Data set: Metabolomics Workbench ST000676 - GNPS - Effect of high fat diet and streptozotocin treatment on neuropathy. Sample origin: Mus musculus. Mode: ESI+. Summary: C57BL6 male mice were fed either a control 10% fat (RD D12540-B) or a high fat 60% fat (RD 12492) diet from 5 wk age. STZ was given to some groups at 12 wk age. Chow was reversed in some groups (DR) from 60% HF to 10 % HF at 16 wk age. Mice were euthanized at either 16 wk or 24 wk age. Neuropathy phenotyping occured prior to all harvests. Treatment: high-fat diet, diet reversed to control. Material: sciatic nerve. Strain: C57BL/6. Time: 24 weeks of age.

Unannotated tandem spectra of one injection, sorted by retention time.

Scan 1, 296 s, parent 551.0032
{"productMz": [58.0693,140.1435,444.9633,459.3413,494.9241,494.9445,510.3184,510.3426,551.0032], "I": [177,904,103,52,72,712,183,202,9999]}

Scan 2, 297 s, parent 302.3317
{"productMz": [57.0738,58.0763,132.0819,133.0890,146.0911,267.1903,282.3188,284.3201,302.3322], "I": [52,52,76,91,60,91,51,442,9999]}

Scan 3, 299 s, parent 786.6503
{"productMz": [300.3264,375.2089,431.2710,487.3340,786.6526], "I": [4267,1463,2356,5986,9999]}

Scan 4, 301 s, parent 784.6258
{"productMz": [184.0721,296.3318,297.3288,298.3098,298.3501,300.3285,375.2088,393.2910,394.3081,394.4431,431.2656,487.3340,599.5032,643.5234,697.4308,766.5900,784.6353], "I": [331,322,202,3842,510,603,220,300,270,1434,526,2370,6367,336,389,314,9999]}

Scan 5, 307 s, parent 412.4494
{"productMz": [59.0639,69.0718,97.1018,111.1225,125.0978,254.2904,282.3128,324.3186,338.3726,354.3775,356.3488,356.3836,356.4051,377.3723,394.3705,394.4421,395.3854,412.4480], "I": [161,216,281,199,166,168,666,327,258,280,165,451,198,306,377,2639,806,9999]}

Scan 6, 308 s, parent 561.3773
{"productMz": [59.0631,356.3896,503.4744,561.3791], "I": [1355,705,239,9999]}

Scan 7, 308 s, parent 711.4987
{"productMz": [59.0653,321.3314,356.3860,385.4018,413.2673,414.2707,610.4840,632.4676,694.4458,711.4933], "I": [323,760,389,194,251,151,244,124,195,9999]}

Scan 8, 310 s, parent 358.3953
{"productMz": [254.2822,256.2991,256.9643,272.2960,338.3762,340.3838,341.0956,341.3622,358.3941], "I": [385,489,214,467,325,5532,1089,617,9999]}

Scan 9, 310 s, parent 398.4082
{"productMz": [59.0629,298.3146,310.3069,324.3147,324.3529,340.3707,342.3458,342.3832,356.3551,363.3691,366.3640,380.3639,380.3896,380.4245,381.3400,381.3723], "I": [1507,510,1213,532,355,908,358,819,1673,422,471,480,2091,9999,673,2134]}

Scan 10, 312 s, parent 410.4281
{"productMz": [59.0639,62.0629,72.0833,132.1380,150.0262,151.0258,322.3129,336.3268,339.3314,350.3417,364.3969,377.3635,392.3546,392.4234,393.2906,393.3813], "I": [541,418,565,386,559,372,9999,716,1008,446,427,457,422,8346,993,7322]}

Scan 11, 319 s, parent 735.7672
{"productMz": [184.0725,185.0800,282.2762,284.2957,312.3625,313.3669,339.2889,368.3876,384.3845,396.4017,396.4291,424.3794,424.4211,549.4777,550.5024,718.5242,718.5514,735.7707], "I": [2149,570,678,673,3443,1060,1362,9999,392,734,550,5333,1302,684,2533,806,453,5798]}

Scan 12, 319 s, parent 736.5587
{"productMz": [184.0739,283.2788,312.3617,313.3738,340.2885,368.3910,369.3938,396.3826,397.3068,424.3671,424.3836,425.3651,425.4030,551.4810,595.4839,678.5054,719.5429,736.5605], "I": [1747,520,1616,629,380,1610,1482,461,385,311,799,478,698,665,817,9999,691,8080]}

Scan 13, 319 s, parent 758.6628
{"productMz": [184.0726,312.3630,368.3895,573.4914,617.4540,700.4935], "I": [703,9999,3017,551,350,327]}

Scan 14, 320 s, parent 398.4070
{"productMz": [59.0634,324.3613,338.3740,338.3888,340.3564,366.3713,380.4211,381.3705], "I": [2748,325,924,500,7127,369,9999,524]}

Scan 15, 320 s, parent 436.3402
{"productMz": [149.0217,167.0345,261.0471,279.1579,282.3078,312.3722,348.3221,376.3676,377.1121,377.1248,377.3622,391.2763,391.2968,408.4488,418.4144,419.3196,419.3773,436.3455], "I": [5553,776,777,401,404,425,748,1243,467,1166,1323,2715,1958,1133,491,2624,1722,9999]}

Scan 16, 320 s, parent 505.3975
{"productMz": [59.0625,115.0844,116.0563,175.1257,487.4715,488.3304,505.3953], "I": [818,444,390,137,686,457,9999]}

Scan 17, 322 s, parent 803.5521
{"productMz": [184.0722,312.3633,313.3656,413.2645,803.5400], "I": [1564,2763,425,9623,9999]}

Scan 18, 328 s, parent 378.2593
{"productMz": [83.0883,95.0866,100.1117,218.0538,256.9618,256.9799,279.1435,361.3091], "I": [2147,984,9999,1490,2696,1618,562,1918]}

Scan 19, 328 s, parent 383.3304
{"productMz": [57.0728,81.0721,85.1078,135.1183,149.1280,157.0959,247.2338,256.2646,257.2637,301.1395,338.9998,365.3778,366.3730,383.3295], "I": [90,161,116,169,129,116,125,218,755,2797,134,304,476,9999]}

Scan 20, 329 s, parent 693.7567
{"productMz": [184.0713,185.0754,312.3623,326.3397,326.3782,340.3693,352.3624,354.3763,368.3479,382.4030,413.2579,414.2639,415.2750,578.5165,693.7598], "I": [995,347,9809,434,407,332,507,1268,6523,9999,305,1100,367,2110,8022]}

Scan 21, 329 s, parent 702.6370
{"productMz": [184.0723,312.3627,702.6392], "I": [814,9999,2822]}

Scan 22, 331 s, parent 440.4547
{"productMz": [59.0622,71.0867,83.0872,88.1131,142.0857,180.9772,198.9867,296.3294,338.3790,340.3577,354.3809,380.2593,382.4065,422.4354,423.3163,423.4132,440.4548], "I": [842,125,232,162,127,155,208,246,121,303,355,128,3310,2531,152,770,9999]}

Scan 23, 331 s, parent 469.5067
{"productMz": [88.1132,102.1309,158.1504,189.0165,282.3160,312.3495,326.3417,329.1705,368.3548,382.4037,388.4054,437.4381,451.4846,452.4148,452.4544,467.8248,469.5058], "I": [2177,1082,837,576,1404,346,1095,1577,5982,9999,308,368,623,333,3049,338,3947]}

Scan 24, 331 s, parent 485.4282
{"productMz": [59.0631,86.0978,132.1173,132.1390,155.1067,427.4314,468.3800,485.4323], "I": [2106,790,309,8456,446,2820,679,9999]}

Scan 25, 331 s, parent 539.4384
{"productMz": [59.0630,88.1128,149.0187,186.1595,252.1105,312.3601,354.3702,481.4900,521.5685,522.3973,522.4360], "I": [9999,8512,1123,1255,5477,3252,4328,4038,2101,7883,2102]}

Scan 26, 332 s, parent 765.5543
{"productMz": [184.0776,312.3559,313.3723,326.3692,382.3958,384.3846,397.3001,412.4335,440.4521,575.4907,575.5187,576.5074,580.5338,580.5780,624.4915,706.4679,748.5266,765.5474], "I": [923,301,688,1185,570,2164,291,7367,612,699,816,6337,1054,468,486,258,665,9999]}

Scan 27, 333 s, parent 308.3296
{"productMz": [70.0671,110.1041,145.0838,151.0900,161.0557,224.1000,224.1391,225.1451,273.1512,291.2556,308.3322], "I": [842,116,133,136,70,83,166,83,275,378,9999]}

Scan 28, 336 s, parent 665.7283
{"productMz": [312.3621,326.3472,326.3765,354.3735,665.7261], "I": [9999,663,1258,459,2502]}

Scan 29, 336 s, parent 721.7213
{"productMz": [184.0724,185.0781,186.0772,282.3159,323.3643,326.3423,354.3731,368.3515,368.4208,382.4081,606.5573], "I": [4862,966,590,1010,360,517,6653,9999,3893,843,423]}

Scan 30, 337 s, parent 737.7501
{"productMz": [354.3732,355.3759,382.4030,383.4091,384.3818,552.5038,596.4753,737.7548], "I": [1203,846,550,857,9999,630,4445,2593]}

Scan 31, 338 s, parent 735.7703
{"productMz": [184.0720,185.0774,284.2970,354.3674,382.4044,382.4462,410.4306,537.5070,555.5204,572.5269,573.5248,735.7753], "I": [2640,522,822,304,9999,334,378,382,1336,390,1812,3141]}

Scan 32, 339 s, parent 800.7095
{"productMz": [149.0240,184.0756,219.1749,326.3458,326.3755,354.3734,447.3450,601.5275,614.5266,615.5302,800.7039], "I": [429,389,547,306,380,9999,1202,307,331,1127,3361]}

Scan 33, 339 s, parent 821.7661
{"productMz": [354.3682,413.2669,468.4036,561.5040,561.5311,762.4277,762.4807,763.5209,821.7687], "I": [304,365,9999,312,667,512,479,595,789]}

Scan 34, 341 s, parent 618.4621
{"productMz": [88.1131,475.2909,562.4049,618.4661], "I": [2031,67,1099,9999]}

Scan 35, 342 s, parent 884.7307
{"productMz": [354.3740,354.4060,699.5336,828.6558], "I": [1259,557,9999,599]}

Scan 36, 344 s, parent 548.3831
{"productMz": [251.0451,251.1866,270.3143,282.3126,298.3506,307.1047,307.1165,324.3173,363.1685,419.2335,472.4152,475.3010,490.4226,531.4060,531.4393,548.3902], "I": [477,301,547,2644,547,920,472,371,4055,3264,9999,9560,4292,2695,365,1854]}

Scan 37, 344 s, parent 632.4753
{"productMz": [149.0234,205.0842,279.0833,279.1528,298.3488,299.3487,354.3777,354.4082,632.4666], "I": [444,317,390,349,2326,1432,8456,9999,1099]}

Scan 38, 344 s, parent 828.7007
{"productMz": [298.3464,828.6990], "I": [9999,6552]}

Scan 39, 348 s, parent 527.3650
{"productMz": [59.0643,299.3525,303.1118,303.1285,359.1775,415.2379,471.3083,509.4728,527.3653], "I": [380,233,430,226,1865,5375,3735,330,9999]}

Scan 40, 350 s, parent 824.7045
{"productMz": [298.3459,525.2342,625.5226,638.5450,639.5339,667.4797,780.5589,806.6616,807.4375,824.7070], "I": [9247,513,1120,453,3933,463,626,509,382,9999]}

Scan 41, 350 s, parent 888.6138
{"productMz": [184.0729,611.5410,628.5400,703.5643,830.5690,888.6091], "I": [854,551,2092,1393,9999,2464]}

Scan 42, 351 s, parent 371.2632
{"productMz": [101.0569,111.0452,129.0566,147.0657,162.9488,222.0180,223.0905,241.1809,259.1960,264.2704,268.2614,326.3426,353.3601,353.3939,354.3676,354.3898,362.2598,371.2623], "I": [395,529,1700,1219,1255,700,261,526,1037,1811,376,316,6059,3244,3022,987,2807,9999]}

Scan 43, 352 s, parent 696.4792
{"productMz": [298.3460,309.2411,388.2580,511.2641,567.3174,567.3372,605.3770,623.3871,661.4400,679.4467,696.4882], "I": [841,554,341,1092,881,471,660,2578,2983,9999,7338]}

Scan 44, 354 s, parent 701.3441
{"productMz": [184.0745,575.5024], "I": [2772,9999]}

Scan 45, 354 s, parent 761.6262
{"productMz": [184.0732,576.5137,620.5375,703.5750], "I": [3322,563,490,9999]}

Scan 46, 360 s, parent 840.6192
{"productMz": [184.0729,563.5381,651.5356,653.5427,654.5526,655.5577,699.5243,782.5699,823.5599], "I": [354,410,1978,1410,2016,9999,1647,1893,415]}

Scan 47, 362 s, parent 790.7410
{"productMz": [184.0730,369.3506,603.5328,604.5381,605.5410,649.5159,732.5522], "I": [1588,597,895,1273,6523,521,9999]}

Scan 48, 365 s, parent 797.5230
{"productMz": [184.0702,184.0860,185.0803,361.2831,362.2764,362.2912,390.3248,436.2546,436.2738,437.2605,612.5431,628.5370,738.5453], "I": [9999,1707,856,2391,2395,1796,4971,2627,3941,2630,6227,6309,1710]}

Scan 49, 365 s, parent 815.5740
{"productMz": [184.0741,628.5429,629.5518,630.5534,673.5316,674.5248,732.5698,806.5754,807.5734], "I": [623,538,847,5347,360,9999,485,1413,1074]}

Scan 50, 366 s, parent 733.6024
{"productMz": [125.0002,184.0730,185.0761,731.2159], "I": [629,9999,3925,800]}

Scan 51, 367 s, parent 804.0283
{"productMz": [184.0727,413.2675,603.5406,604.5067,604.5457,604.5709,618.5358,618.5559,619.5568,783.5771,804.0206], "I": [9999,3497,939,1879,5637,2818,2851,3800,2854,5347,5416]}

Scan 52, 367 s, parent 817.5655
{"productMz": [184.0722,550.3333,628.5438,630.5504,631.5596,632.5579,645.4736,645.4980,676.5322,732.5498,734.5560,759.5671,759.6093,769.4772,806.5707,807.5762,817.5636], "I": [2273,503,1781,1039,826,2531,349,791,986,768,365,596,353,1828,9999,437,8090]}

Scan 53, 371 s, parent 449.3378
{"productMz": [59.0629,449.3330], "I": [6786,9999]}

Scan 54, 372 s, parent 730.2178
{"productMz": [184.0728,185.0766,587.5137,588.5061,589.5143,712.5593], "I": [9999,1333,312,651,1337,878]}

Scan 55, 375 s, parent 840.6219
{"productMz": [184.0730,563.5415,581.5497,655.5640,699.5353,760.6306,782.5707], "I": [1119,406,316,1640,9999,355,9984]}

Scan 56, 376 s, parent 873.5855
{"productMz": [184.0707,613.5577,614.5988,688.6307,758.5703,776.6389,856.5925,873.5972], "I": [485,9999,378,780,2932,355,310,3115]}

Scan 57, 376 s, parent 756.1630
{"productMz": [86.0957,146.9841,184.0703,264.2687,490.3012,558.5654,572.4752,573.4981,576.5726,597.4960,615.5320,627.5280,685.5002,696.4730,721.5018,728.5154,738.6198,738.6495], "I": [517,600,9999,2011,822,585,888,1185,2674,1210,1687,620,648,979,332,1335,7156,3122]}

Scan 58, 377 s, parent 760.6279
{"productMz": [125.0001,184.0728,185.0759,186.0774,563.5406,581.5470,758.1436], "I": [436,9999,4521,2043,581,526,717]}

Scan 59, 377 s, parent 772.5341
{"productMz": [336.2874,339.2883,383.2576,385.2708,388.2613,390.2798,434.2668,508.2799,587.5358,629.5410,631.5105,754.5363,772.5389], "I": [474,2893,127,1648,749,96,274,124,312,185,493,153,9999]}

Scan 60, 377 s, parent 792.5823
{"productMz": [184.0726,605.5470,606.5526,607.5561,650.5187,651.5244], "I": [385,1459,2047,9999,444,2812]}
